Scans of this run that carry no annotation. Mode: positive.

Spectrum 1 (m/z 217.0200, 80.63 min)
59.0788 ... 48 / 118.8882 ... 9 / 130.8910 ... 4 / 133.1113 ... 13 / 158.0934 ... 100 / 172.1620 ... 5 / 176.1071 ... 55 / 176.8182 ... 21 / 184.0663 ... 8 / 198.2402 ... 24 / 200.1589 ... 64 / 211.1367 ... 5

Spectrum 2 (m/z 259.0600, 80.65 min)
103.1185 ... 6 / 122.0476 ... 6 / 127.1327 ... 5 / 129.1742 ... 9 / 135.1764 ... 5 / 153.9337 ... 6 / 159.1977 ... 14 / 161.1407 ... 8 / 162.2128 ... 100 / 181.2263 ... 5 / 194.1153 ... 5 / 201.1498 ... 13 / 214.2281 ... 7 / 223.2322 ... 4 / 229.1867 ... 75 / 230.2057 ... 13 / 241.2840 ... 100

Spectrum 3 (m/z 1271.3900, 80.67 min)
486.0518 ... 15 / 554.9839 ... 13 / 610.4691 ... 12 / 694.1604 ... 12 / 707.9510 ... 16 / 709.9758 ... 21 / 717.9650 ... 17 / 867.0338 ... 16 / 876.2399 ... 15 / 959.3525 ... 22 / 996.8535 ... 18 / 1083.0591 ... 19 / 1110.1306 ... 13 / 1116.7209 ... 13 / 1122.7357 ... 17 / 1125.0220 ... 17 / 1128.4611 ... 13 / 1151.4615 ... 17 / 1169.9760 ... 16 / 1184.7819 ... 25 / 1186.3904 ... 23 / 1197.5994 ... 15 / 1207.9640 ... 50 / 1235.6727 ... 22 / 1246.2423 ... 13 / 1253.0553 ... 16 / 1253.6813 ... 53 / 1254.7966 ... 100

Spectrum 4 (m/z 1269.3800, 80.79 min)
420.1846 ... 6 / 425.0397 ... 6 / 579.4592 ... 6 / 606.9971 ... 9 / 634.8913 ... 8 / 682.0898 ... 11 / 686.3444 ... 7 / 708.7532 ... 14 / 905.6827 ... 9 / 961.4722 ... 6 / 962.2291 ... 6 / 1055.2911 ... 6 / 1088.4060 ... 8 / 1109.5282 ... 7 / 1123.4985 ... 8 / 1138.1530 ... 15 / 1143.9856 ... 13 / 1154.1672 ... 9 / 1184.8184 ... 17 / 1191.4731 ... 11 / 1207.6609 ... 8 / 1209.4580 ... 9 / 1223.6472 ... 7 / 1233.2858 ... 9 / 1250.9836 ... 9 / 1251.7111 ... 31 / 1252.6580 ... 100 / 1253.7228 ... 22

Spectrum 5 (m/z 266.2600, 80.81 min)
138.1268 ... 11 / 141.1786 ... 31 / 154.1794 ... 100 / 155.1933 ... 6 / 181.1265 ... 61 / 182.1003 ... 6 / 183.1481 ... 6 / 191.2243 ... 18 / 212.2096 ... 4 / 220.2256 ... 12 / 224.2858 ... 43 / 224.9930 ... 7 / 231.2882 ... 8 / 232.2633 ... 6 / 246.9702 ... 4

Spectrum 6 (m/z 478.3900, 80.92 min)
123.1060 ... 5 / 251.2963 ... 4 / 309.2658 ... 5 / 349.4101 ... 5 / 356.3116 ... 5 / 361.3615 ... 9 / 362.2690 ... 6 / 379.4348 ... 5 / 380.4461 ... 5 / 393.4551 ... 24 / 394.3773 ... 7 / 405.3937 ... 5 / 407.3479 ... 4 / 414.9432 ... 4 / 418.3425 ... 14 / 419.2425 ... 15 / 420.3410 ... 31 / 421.4730 ... 14 / 422.4089 ... 5 / 431.7866 ... 4 / 432.6899 ... 4 / 435.7866 ... 7 / 442.5115 ... 8 / 443.4834 ... 11 / 451.2649 ... 6 / 460.4106 ... 100 / 461.4557 ... 63 / 462.4712 ... 6

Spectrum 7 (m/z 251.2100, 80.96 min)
111.1229 ... 2 / 124.1502 ... 13 / 125.0496 ... 1 / 140.1825 ... 2 / 141.1575 ... 1 / 151.1441 ... 2 / 154.1911 ... 100 / 175.1969 ... 3 / 194.2250 ... 18 / 195.1289 ... 3 / 210.1876 ... 2 / 233.2835 ... 32 / 234.2960 ... 11 / 235.1757 ... 1

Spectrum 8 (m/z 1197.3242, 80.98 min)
319.9289 ... 15 / 474.9470 ... 11 / 489.4530 ... 10 / 586.0260 ... 11 / 802.0339 ... 10 / 808.5963 ... 28 / 817.7264 ... 11 / 820.2823 ... 13 / 829.6169 ... 10 / 851.6832 ... 10 / 863.1113 ... 23 / 884.6769 ... 13 / 925.7484 ... 34 / 941.9143 ... 15 / 971.7299 ... 21 / 1053.5776 ... 14 / 1110.0687 ... 23 / 1137.4250 ... 19 / 1138.2867 ... 42 / 1140.3168 ... 25 / 1147.7719 ... 22 / 1152.3105 ... 10 / 1155.5784 ... 10 / 1161.6467 ... 20 / 1169.8142 ... 10 / 1179.4301 ... 100 / 1180.6409 ... 45 / 1188.8413 ... 29

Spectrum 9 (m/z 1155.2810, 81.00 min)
438.4978 ... 8 / 549.5537 ... 9 / 569.6893 ... 8 / 578.9918 ... 11 / 618.6954 ... 14 / 802.4513 ... 8 / 877.6788 ... 12 / 911.2267 ... 9 / 939.2352 ... 9 / 971.8945 ... 8 / 1011.0259 ... 8 / 1020.5775 ... 15 / 1051.0416 ... 10 / 1055.6007 ... 12 / 1070.3804 ... 14 / 1089.0532 ... 14 / 1093.4625 ... 10 / 1095.3386 ... 14 / 1096.6953 ... 14 / 1109.6414 ... 29 / 1112.4703 ... 7 / 1113.3453 ... 16 / 1121.4607 ... 8 / 1125.2849 ... 8 / 1129.2703 ... 19 / 1137.5220 ... 100 / 1138.6960 ... 15 / 1146.4971 ... 9

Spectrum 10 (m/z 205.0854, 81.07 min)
80.0265 ... 2 / 90.9490 ... 2 / 121.0269 ... 10 / 126.9555 ... 2 / 136.8607 ... 4 / 140.0911 ... 2 / 147.1240 ... 8 / 163.1246 ... 100 / 164.0141 ... 14 / 187.1440 ... 23 / 188.1335 ... 10

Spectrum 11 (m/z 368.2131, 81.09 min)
83.0964 ... 20 / 133.0271 ... 46 / 147.1769 ... 17 / 168.0111 ... 34 / 169.1252 ... 27 / 182.8449 ... 26 / 186.1917 ... 24 / 238.2200 ... 22 / 282.9780 ... 46 / 284.1989 ... 27 / 297.3567 ... 45 / 307.8142 ... 33 / 310.2086 ... 100 / 311.1173 ... 48 / 322.3868 ... 41 / 325.2729 ... 25 / 326.3638 ... 39 / 352.0718 ... 19 / 354.3081 ... 18

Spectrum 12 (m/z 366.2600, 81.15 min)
107.8594 ... 19 / 118.1314 ... 21 / 138.8563 ... 22 / 154.1202 ... 100 / 163.8473 ... 20 / 186.9868 ... 19 / 232.1692 ... 24 / 268.2612 ... 21 / 284.2981 ... 34 / 296.8063 ... 23 / 348.2858 ... 23

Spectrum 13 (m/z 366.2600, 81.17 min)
98.0882 ... 8 / 123.1236 ... 4 / 131.9926 ... 8 / 154.2024 ... 26 / 155.1121 ... 11 / 211.2521 ... 4 / 212.2559 ... 6 / 222.1573 ... 7 / 226.2622 ... 10 / 235.2299 ... 9 / 264.2752 ... 5 / 266.7405 ... 12 / 270.2860 ... 9 / 281.7906 ... 10 / 292.3554 ... 6 / 296.3519 ... 4 / 303.3128 ... 4 / 304.3511 ... 6 / 306.2329 ... 39 / 307.2933 ... 33 / 308.3075 ... 15 / 309.1752 ... 24 / 321.3216 ... 10 / 324.2401 ... 11 / 330.2853 ... 13 / 332.1717 ... 6 / 348.4119 ... 100 / 349.4106 ... 83

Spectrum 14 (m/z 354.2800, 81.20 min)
103.1325 ... 100 / 175.1693 ... 69 / 267.0279 ... 2 / 294.3040 ... 3 / 296.3498 ... 2 / 297.2811 ... 2 / 318.3231 ... 1 / 337.3938 ... 44

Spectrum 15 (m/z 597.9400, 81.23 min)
255.1457 ... 8 / 311.3279 ... 8 / 428.9047 ... 7 / 433.7907 ... 11 / 441.4793 ... 10 / 443.5433 ... 13 / 451.5210 ... 12 / 467.9484 ... 10 / 484.5923 ... 9 / 500.5161 ... 8 / 510.5390 ... 12 / 513.2625 ... 43 / 514.7447 ... 9 / 520.6930 ... 14 / 534.7311 ... 8 / 537.4355 ... 20 / 538.0449 ... 20 / 538.7230 ... 27 / 539.5536 ... 27 / 540.5587 ... 31 / 553.6332 ... 18 / 554.5859 ... 19 / 561.6205 ... 8 / 562.8017 ... 15 / 579.8833 ... 100 / 580.9153 ... 86 / 581.7666 ... 62 / 589.9706 ... 10

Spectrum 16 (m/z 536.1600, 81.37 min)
149.0447 ... 38 / 167.0552 ... 14 / 221.0837 ... 9 / 223.0633 ... 11 / 225.0426 ... 2 / 239.0943 ... 6 / 281.0509 ... 51 / 297.0829 ... 2 / 299.0615 ... 100 / 302.9083 ... 4 / 304.9041 ... 2 / 320.9190 ... 9 / 322.9140 ... 5 / 326.9643 ... 2 / 341.0174 ... 7 / 344.9763 ... 11 / 358.8437 ... 5 / 359.0284 ... 14 / 392.8508 ... 3 / 415.0361 ... 57 / 417.8566 ... 27 / 433.8524 ... 5 / 434.8594 ... 6 / 451.8615 ... 9 / 476.7585 ... 8 / 476.8698 ... 70 / 494.8775 ... 2 / 503.1067 ... 13

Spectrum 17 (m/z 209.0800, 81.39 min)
75.9636 ... 1 / 133.0317 ... 2 / 140.1112 ... 4 / 141.1683 ... 1 / 149.1138 ... 60 / 149.9643 ... 7 / 152.1848 ... 22 / 167.1868 ... 39 / 181.2231 ... 5 / 190.0067 ... 5 / 191.1709 ... 100 / 192.1266 ... 10

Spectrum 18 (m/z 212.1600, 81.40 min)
57.9722 ... 14 / 86.1032 ... 16 / 97.8553 ... 10 / 100.0974 ... 100 / 124.1183 ... 8 / 160.0809 ... 11 / 176.1609 ... 30 / 177.1709 ... 25 / 183.2208 ... 4 / 196.1924 ... 15 / 196.7972 ... 12

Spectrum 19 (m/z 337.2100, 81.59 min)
125.0981 ... 5 / 167.1524 ... 3 / 179.2296 ... 9 / 180.1663 ... 2 / 196.2536 ... 7 / 226.2709 ... 4 / 231.2291 ... 4 / 235.2906 ... 8 / 236.1606 ... 3 / 250.2676 ... 4 / 253.0934 ... 3 / 259.2029 ... 4 / 277.2033 ... 30 / 278.0909 ... 4 / 279.1955 ... 16 / 281.3397 ... 9 / 283.2634 ... 3 / 291.3603 ... 13 / 292.2852 ... 4 / 295.3585 ... 14 / 301.3643 ... 11 / 309.3745 ... 4 / 319.3722 ... 100

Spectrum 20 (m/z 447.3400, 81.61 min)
85.1039 ... 12 / 141.1540 ... 49 / 141.9642 ... 2 / 149.0814 ... 4 / 235.1951 ... 8 / 279.2832 ... 2 / 287.1111 ... 4 / 289.1966 ... 100 / 290.1435 ... 2 / 306.3485 ... 2 / 307.2822 ... 33 / 307.8951 ... 2 / 329.4043 ... 2 / 333.3527 ... 2 / 362.2156 ... 3 / 387.4316 ... 6 / 389.4379 ... 3 / 390.4095 ... 2 / 391.2188 ... 2 / 394.2931 ... 2 / 404.2722 ... 2 / 405.3177 ... 3 / 411.3400 ... 2 / 412.4575 ... 2 / 429.4136 ... 28 / 430.5254 ... 10 / 431.2557 ... 39 / 438.8789 ... 2

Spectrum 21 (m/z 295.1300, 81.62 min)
96.9570 ... 1 / 139.0136 ... 3 / 141.1789 ... 5 / 142.0460 ... 1 / 152.0439 ... 3 / 156.1783 ... 2 / 169.0768 ... 1 / 171.1456 ... 2 / 173.0476 ... 1 / 179.2190 ... 4 / 181.2069 ... 25 / 193.2046 ... 6 / 195.2502 ... 13 / 196.2365 ... 30 / 208.1110 ... 2 / 212.2295 ... 2 / 221.1532 ... 4 / 222.2715 ... 2 / 224.2338 ... 3 / 235.2688 ... 12 / 237.2951 ... 11 / 238.2694 ... 100 / 239.1003 ... 10 / 251.2787 ... 8 / 253.2393 ... 5 / 277.2650 ... 77 / 278.3172 ... 48

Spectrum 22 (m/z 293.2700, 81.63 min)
95.0855 ... 5 / 98.0964 ... 27 / 109.1010 ... 6 / 121.1012 ... 5 / 123.0803 ... 5 / 124.1121 ... 63 / 138.1277 ... 90 / 139.1230 ... 16 / 140.1069 ... 11 / 140.1435 ... 20 / 141.1388 ... 13 / 153.1385 ... 60 / 154.1227 ... 6 / 164.1433 ... 100 / 178.1232 ... 6 / 178.1590 ... 47 / 179.1543 ... 14 / 181.1695 ... 15 / 193.1695 ... 11 / 204.1747 ... 7 / 221.2010 ... 57 / 233.1628 ... 5 / 233.2005 ... 11 / 236.1641 ... 6 / 236.2125 ... 92 / 250.2275 ... 40 / 275.1948 ... 7 / 276.2446 ... 20

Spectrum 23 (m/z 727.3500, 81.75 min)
363.4105 ... 3 / 364.4264 ... 9 / 365.4199 ... 3 / 388.4064 ... 3 / 389.4688 ... 1 / 390.4362 ... 8 / 481.6748 ... 1 / 509.7906 ... 1 / 581.1110 ... 2 / 581.9890 ... 5 / 595.9993 ... 4 / 596.9590 ... 1 / 603.8873 ... 1 / 608.9232 ... 15 / 609.9254 ... 100 / 610.9161 ... 25 / 628.7913 ... 4 / 642.4503 ... 4 / 666.6989 ... 3 / 667.7657 ... 13 / 668.7280 ... 12 / 669.7435 ... 4 / 683.7294 ... 4 / 684.8419 ... 2 / 692.6302 ... 1 / 708.8773 ... 7 / 709.7949 ... 15 / 710.7330 ... 4

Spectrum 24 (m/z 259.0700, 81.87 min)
58.0209 ... 3 / 124.9038 ... 4 / 129.1689 ... 4 / 137.1376 ... 8 / 138.0600 ... 8 / 139.0750 ... 6 / 142.1266 ... 9 / 144.1535 ... 5 / 157.1253 ... 13 / 159.1407 ... 3 / 162.1688 ... 100 / 163.1404 ... 4 / 172.1208 ... 3 / 176.2072 ... 3 / 185.1432 ... 58 / 196.1013 ... 3 / 200.2246 ... 48 / 202.2588 ... 21 / 203.1567 ... 8 / 211.0518 ... 4 / 216.1524 ... 7 / 217.1696 ... 34 / 218.2289 ... 11 / 229.2068 ... 29 / 240.2880 ... 26 / 241.2964 ... 82 / 242.2933 ... 20 / 247.0593 ... 4

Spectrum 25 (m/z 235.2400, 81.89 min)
118.1572 ... 100 / 132.1750 ... 10 / 154.0728 ... 1 / 179.1401 ... 2 / 192.9962 ... 20 / 193.8858 ... 2

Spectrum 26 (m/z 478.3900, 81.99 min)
95.0851 ... 2 / 97.1007 ... 2 / 101.0975 ... 1 / 102.1278 ... 7 / 103.1309 ... 2 / 109.1013 ... 2 / 111.1177 ... 2 / 123.1164 ... 2 / 147.9196 ... 1 / 167.9939 ... 3 / 179.0349 ... 2 / 184.9901 ... 1 / 208.9852 ... 1 / 240.2021 ... 1 / 263.9007 ... 4 / 268.2736 ... 1 / 281.9073 ... 2 / 304.9040 ... 13 / 308.8960 ... 1 / 322.9141 ... 32 / 336.6713 ... 1 / 359.8438 ... 2 / 360.8386 ... 28 / 394.8429 ... 3 / 418.8564 ... 11 / 419.8522 ... 100 / 436.8518 ... 2 / 437.8643 ... 3

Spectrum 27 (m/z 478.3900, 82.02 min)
168.1789 ... 8 / 208.2489 ... 8 / 317.0586 ... 8 / 347.6601 ... 12 / 348.7286 ... 8 / 361.1691 ... 20 / 367.3600 ... 12 / 380.4146 ... 19 / 392.3210 ... 13 / 394.2479 ... 31 / 400.4844 ... 9 / 404.4557 ... 12 / 405.4942 ... 16 / 415.9692 ... 11 / 418.4443 ... 45 / 419.2071 ... 24 / 419.9224 ... 19 / 421.3979 ... 20 / 422.4319 ... 11 / 433.7047 ... 14 / 435.4673 ... 9 / 436.7707 ... 9 / 437.4962 ... 11 / 438.8452 ... 8 / 442.9513 ... 22 / 461.5186 ... 100 / 462.4782 ... 16 / 469.2815 ... 9

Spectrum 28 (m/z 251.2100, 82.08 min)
108.1247 ... 1 / 114.1344 ... 2 / 126.1061 ... 1 / 133.1434 ... 4 / 150.1181 ... 1 / 154.0963 ... 100 / 154.8394 ... 9 / 165.9620 ... 1 / 178.0168 ... 6 / 191.2102 ... 19 / 205.2464 ... 4 / 206.0626 ... 1 / 207.2664 ... 1 / 222.7675 ... 2

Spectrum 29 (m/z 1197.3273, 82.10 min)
538.0170 ... 6 / 604.9252 ... 8 / 704.9481 ... 8 / 726.9633 ... 10 / 750.2452 ... 7 / 786.5646 ... 6 / 803.7183 ... 6 / 862.4487 ... 9 / 874.0802 ... 10 / 906.8596 ... 19 / 912.5854 ... 8 / 930.0028 ... 13 / 1028.7039 ... 8 / 1058.3932 ... 6 / 1076.3080 ... 7 / 1079.3995 ... 32 / 1097.7485 ... 8 / 1099.9609 ... 7 / 1111.9833 ... 10 / 1112.6586 ... 16 / 1137.7469 ... 18 / 1138.4142 ... 11 / 1152.5920 ... 10 / 1153.6129 ... 6 / 1159.8933 ... 10 / 1163.3727 ... 6 / 1179.2339 ... 100 / 1180.4313 ... 30

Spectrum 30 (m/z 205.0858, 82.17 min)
86.9908 ... 2 / 121.9891 ... 3 / 133.8345 ... 3 / 147.1228 ... 6 / 149.1918 ... 77 / 152.9727 ... 2 / 156.1078 ... 2 / 163.1822 ... 100 / 164.0585 ... 20 / 165.9106 ... 4 / 170.8417 ... 2 / 175.1476 ... 3 / 200.9369 ... 2

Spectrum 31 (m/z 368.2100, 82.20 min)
132.1242 ... 100 / 132.8539 ... 8 / 194.1932 ... 1 / 209.0277 ... 1 / 244.2589 ... 2 / 248.0744 ... 1 / 268.7277 ... 3 / 283.2300 ... 1 / 284.0797 ... 1 / 290.1228 ... 1 / 307.2682 ... 2 / 308.2289 ... 6 / 309.3548 ... 6 / 323.3393 ... 2 / 325.2183 ... 1 / 326.3970 ... 3 / 327.2538 ... 2 / 332.3910 ... 4 / 339.9606 ... 3 / 349.6693 ... 5 / 350.4020 ... 23 / 351.4274 ... 11 / 359.8217 ... 2

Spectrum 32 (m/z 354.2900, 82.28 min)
103.1094 ... 100 / 163.1672 ... 1 / 175.1483 ... 74 / 267.2439 ... 2 / 269.2594 ... 1 / 270.1816 ... 1 / 294.1964 ... 3 / 296.2689 ... 2 / 337.3860 ... 43

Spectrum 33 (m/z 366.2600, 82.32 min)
132.8469 ... 6 / 137.1102 ... 3 / 196.0044 ... 8 / 280.8015 ... 5 / 281.6905 ... 11 / 299.6900 ... 4 / 305.7030 ... 8 / 306.3556 ... 32 / 307.3544 ... 15 / 308.3166 ... 19 / 321.7041 ... 11 / 323.3572 ... 4 / 330.2648 ... 16 / 331.3979 ... 12 / 338.3036 ... 5 / 339.7831 ... 4 / 348.3940 ... 100 / 349.4212 ... 44

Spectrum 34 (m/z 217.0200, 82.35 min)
97.0703 ... 3 / 111.0634 ... 9 / 112.1479 ... 16 / 115.0771 ... 14 / 117.9847 ... 2 / 127.9863 ... 3 / 130.0544 ... 4 / 131.9637 ... 2 / 135.0831 ... 2 / 142.0004 ... 7 / 143.1272 ... 3 / 147.1676 ... 9 / 157.1226 ... 100 / 157.9783 ... 55 / 161.1985 ... 16 / 170.1770 ... 12 / 171.2076 ... 8 / 173.1339 ... 34 / 175.1975 ... 10 / 176.0796 ... 44 / 178.9099 ... 10 / 183.2241 ... 4 / 189.2335 ... 17 / 199.2077 ... 96 / 200.2193 ... 5

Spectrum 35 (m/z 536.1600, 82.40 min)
149.0447 ... 38 / 167.0552 ... 15 / 221.0839 ... 9 / 223.0632 ... 9 / 225.0431 ... 2 / 239.0943 ... 5 / 281.0510 ... 52 / 297.0813 ... 3 / 299.0615 ... 100 / 302.9081 ... 6 / 304.9037 ... 2 / 320.9189 ... 13 / 322.9147 ... 7 / 341.0182 ... 6 / 344.9762 ... 11 / 358.8441 ... 6 / 359.0282 ... 14 / 392.8496 ... 3 / 415.0362 ... 55 / 417.8567 ... 33 / 419.8522 ... 2 / 433.8515 ... 4 / 434.8601 ... 7 / 451.8617 ... 9 / 476.7581 ... 7 / 476.8698 ... 81 / 494.8818 ... 2 / 503.1065 ... 11

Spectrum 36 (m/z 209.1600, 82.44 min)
126.0852 ... 2 / 133.1477 ... 2 / 149.1130 ... 60 / 152.1617 ... 24 / 153.1884 ... 5 / 167.1231 ... 41 / 167.8609 ... 3 / 191.1211 ... 100

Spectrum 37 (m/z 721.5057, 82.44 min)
95.0860 ... 2 / 97.1300 ... 2 / 100.9615 ... 2 / 107.0098 ... 2 / 109.9278 ... 2 / 125.0005 ... 2 / 138.8866 ... 2 / 184.0732 ... 100 / 185.0771 ... 6 / 248.8190 ... 2 / 250.8455 ... 2 / 265.7686 ... 2 / 276.7436 ... 2 / 354.1463 ... 2 / 381.2306 ... 2 / 557.2081 ... 2 / 595.3247 ... 3 / 597.4966 ... 2 / 622.6573 ... 2 / 645.8830 ... 2 / 703.9353 ... 2

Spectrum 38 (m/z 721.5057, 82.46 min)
184.1342 ... 40 / 324.2672 ... 9 / 366.6974 ... 11 / 533.6639 ... 9 / 573.7449 ... 12 / 577.5675 ... 8 / 578.5905 ... 9 / 580.8368 ... 24 / 595.5431 ... 58 / 596.6210 ... 8 / 597.7532 ... 49 / 623.6980 ... 16 / 636.3609 ... 38 / 637.4454 ... 20 / 659.8229 ... 14 / 661.0112 ... 9 / 661.7898 ... 37 / 662.9481 ... 24 / 663.8861 ... 28 / 664.7750 ... 15 / 676.4319 ... 9 / 677.9457 ... 22 / 679.8134 ... 9 / 685.7100 ... 23 / 702.9662 ... 62 / 703.9205 ... 100 / 704.7627 ... 51 / 705.6487 ... 11

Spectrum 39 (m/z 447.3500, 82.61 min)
85.1108 ... 15 / 99.1323 ... 16 / 141.1156 ... 63 / 141.9273 ... 2 / 149.1011 ... 6 / 167.1509 ... 2 / 235.2459 ... 6 / 237.2743 ... 2 / 275.2663 ... 3 / 283.1631 ... 3 / 286.3496 ... 3 / 289.1817 ... 100 / 307.3773 ... 43 / 343.2824 ... 3 / 362.2105 ... 5 / 363.1416 ... 4 / 370.4551 ... 2 / 387.3564 ... 4 / 388.3043 ... 3 / 389.3312 ... 8 / 390.3929 ... 4 / 396.9133 ... 2 / 405.4643 ... 2 / 411.4465 ... 3 / 416.8333 ... 2 / 429.4834 ... 28 / 430.4327 ... 16 / 431.2673 ... 52

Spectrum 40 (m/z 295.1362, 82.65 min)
139.1219 ... 7 / 140.1680 ... 33 / 141.1570 ... 13 / 142.0917 ... 3 / 149.9511 ... 3 / 168.1705 ... 3 / 193.0864 ... 12 / 197.1743 ... 7 / 199.1794 ... 8 / 207.2017 ... 9 / 212.2584 ... 7 / 224.2267 ... 6 / 239.0683 ... 8 / 251.2576 ... 6 / 253.2787 ... 20 / 254.2257 ... 3 / 273.2513 ... 5 / 277.3365 ... 100

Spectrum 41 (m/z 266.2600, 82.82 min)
86.1023 ... 1 / 99.0662 ... 1 / 99.9338 ... 1 / 112.0610 ... 2 / 124.0657 ... 2 / 126.1625 ... 8 / 140.1699 ... 15 / 151.1801 ... 11 / 154.1929 ... 19 / 155.1620 ... 6 / 167.1921 ... 74 / 182.1629 ... 2 / 183.2230 ... 2 / 191.1853 ... 1 / 206.2154 ... 9 / 207.1448 ... 5 / 209.2427 ... 100 / 210.2103 ... 3 / 221.1500 ... 2 / 222.2444 ... 2 / 225.2689 ... 1 / 232.2935 ... 1 / 238.2790 ... 1 / 248.2963 ... 27 / 249.3105 ... 21

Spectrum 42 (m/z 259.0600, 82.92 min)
97.0789 ... 5 / 129.0930 ... 12 / 151.1747 ... 7 / 153.1846 ... 7 / 157.1195 ... 15 / 159.0105 ... 22 / 167.1271 ... 10 / 171.9784 ... 12 / 175.9392 ... 5 / 188.9941 ... 6 / 199.2567 ... 94 / 200.1772 ... 29 / 203.1845 ... 11 / 211.9258 ... 9 / 216.1980 ... 8 / 217.2556 ... 56 / 217.9073 ... 5 / 222.1477 ... 5 / 223.2498 ... 12 / 227.2609 ... 10 / 230.0726 ... 8 / 234.0150 ... 4 / 240.2970 ... 40 / 241.2541 ... 100

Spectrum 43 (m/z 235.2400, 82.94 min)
100.0990 ... 2 / 122.1282 ... 5 / 133.1017 ... 3 / 135.1356 ... 15 / 137.0547 ... 5 / 157.1283 ... 2 / 163.1581 ... 4 / 164.1851 ... 3 / 165.1723 ... 14 / 166.0423 ... 4 / 171.1240 ... 5 / 176.1844 ... 14 / 189.0294 ... 3 / 190.2297 ... 2 / 193.1224 ... 100 / 194.1219 ... 5 / 200.2499 ... 3 / 202.0294 ... 2 / 202.9878 ... 5 / 217.2017 ... 100 / 218.2283 ... 48 / 219.1438 ... 3

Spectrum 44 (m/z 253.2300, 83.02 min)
113.1279 ... 3 / 138.1056 ... 45 / 139.1448 ... 22 / 155.2039 ... 7 / 156.1741 ... 9 / 168.9106 ... 2 / 197.1975 ... 7 / 211.1731 ... 18 / 235.2984 ... 100 / 236.2939 ... 44 / 237.1149 ... 2

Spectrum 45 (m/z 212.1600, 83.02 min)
81.0541 ... 2 / 97.0952 ... 4 / 100.1165 ... 5 / 118.1169 ... 2 / 126.0701 ... 35 / 137.1109 ... 4 / 139.1572 ... 36 / 140.1759 ... 62 / 152.1895 ... 51 / 153.2028 ... 45 / 154.1918 ... 100 / 155.1729 ... 75 / 155.8817 ... 4 / 168.1707 ... 6 / 170.1710 ... 25 / 176.1207 ... 6 / 178.1055 ... 2 / 194.2190 ... 63 / 196.0345 ... 1

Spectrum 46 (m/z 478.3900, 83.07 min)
95.0856 ... 2 / 97.1014 ... 3 / 102.1279 ... 6 / 107.9669 ... 3 / 109.1005 ... 1 / 110.1050 ... 1 / 135.1161 ... 2 / 167.9936 ... 3 / 168.8621 ... 1 / 263.9008 ... 4 / 304.9040 ... 12 / 320.9213 ... 1 / 322.9145 ... 33 / 360.8386 ... 27 / 418.8570 ... 9 / 419.8522 ... 100 / 437.8663 ... 4 / 442.4407 ... 1 / 478.3882 ... 3

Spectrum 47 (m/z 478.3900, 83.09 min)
151.1785 ... 5 / 282.3332 ... 6 / 348.3475 ... 5 / 352.2548 ... 6 / 360.2133 ... 5 / 361.1030 ... 10 / 363.3651 ... 4 / 366.3729 ... 4 / 375.8750 ... 5 / 392.3552 ... 7 / 393.4547 ... 15 / 417.7811 ... 8 / 420.4045 ... 18 / 421.4200 ... 10 / 423.3714 ... 3 / 433.7277 ... 13 / 435.8600 ... 6 / 436.7783 ... 7 / 440.3387 ... 4 / 442.7791 ... 18 / 443.5382 ... 9 / 444.5402 ... 4 / 445.7906 ... 4 / 449.0679 ... 6 / 459.6866 ... 17 / 460.6636 ... 100 / 461.5568 ... 58 / 462.5316 ... 8

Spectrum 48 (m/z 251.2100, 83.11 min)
84.9203 ... 3 / 95.1099 ... 4 / 112.1121 ... 5 / 113.0777 ... 6 / 123.0578 ... 4 / 124.8610 ... 5 / 126.0318 ... 4 / 134.1461 ... 9 / 136.1198 ... 5 / 141.1856 ... 8 / 169.1329 ... 16 / 169.9678 ... 6 / 175.1321 ... 19 / 175.8531 ... 5 / 192.2152 ... 9 / 195.1763 ... 10 / 205.2494 ... 8 / 233.2570 ... 100 / 235.1000 ... 8

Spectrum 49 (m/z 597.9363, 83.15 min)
185.9292 ... 8 / 409.4670 ... 9 / 453.1281 ... 7 / 455.2784 ... 11 / 459.4716 ... 9 / 466.1361 ... 8 / 467.7165 ... 8 / 479.5301 ... 7 / 496.4803 ... 7 / 509.5690 ... 11 / 513.0469 ... 46 / 517.6015 ... 8 / 522.2095 ... 8 / 524.6213 ... 10 / 535.0104 ... 12 / 537.4434 ... 17 / 538.3427 ... 48 / 539.5231 ... 15 / 540.4935 ... 14 / 552.4320 ... 14 / 553.5170 ... 14 / 555.6653 ... 8 / 561.7497 ... 9 / 562.6417 ... 19 / 579.7460 ... 54 / 580.6362 ... 100 / 581.6104 ... 30 / 590.1894 ... 8

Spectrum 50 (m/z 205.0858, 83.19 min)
54.0075 ... 2 / 93.0020 ... 1 / 95.0716 ... 2 / 107.0679 ... 2 / 111.9863 ... 3 / 120.9506 ... 15 / 135.0629 ... 6 / 147.0844 ... 14 / 148.9814 ... 100 / 156.9251 ... 3 / 161.0760 ... 4 / 163.1824 ... 43 / 164.1066 ... 23 / 176.9179 ... 2 / 180.0609 ... 2 / 182.9826 ... 4 / 187.1248 ... 50 / 190.0113 ... 2 / 203.0374 ... 2

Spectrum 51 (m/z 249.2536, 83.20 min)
132.1399 ... 100 / 132.8275 ... 11 / 231.2820 ... 4 / 232.2921 ... 2

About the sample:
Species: Homo sapiens
Instrument: LTQ Orbitrap Velos
This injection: time: 48 h; treatment: icMERS-CoV infection; material: primary human airway epithelial cells; method: lipidomics LC-MS/MS positive mode, HSS T3 column, LTQ Orbitrap Velos
Study: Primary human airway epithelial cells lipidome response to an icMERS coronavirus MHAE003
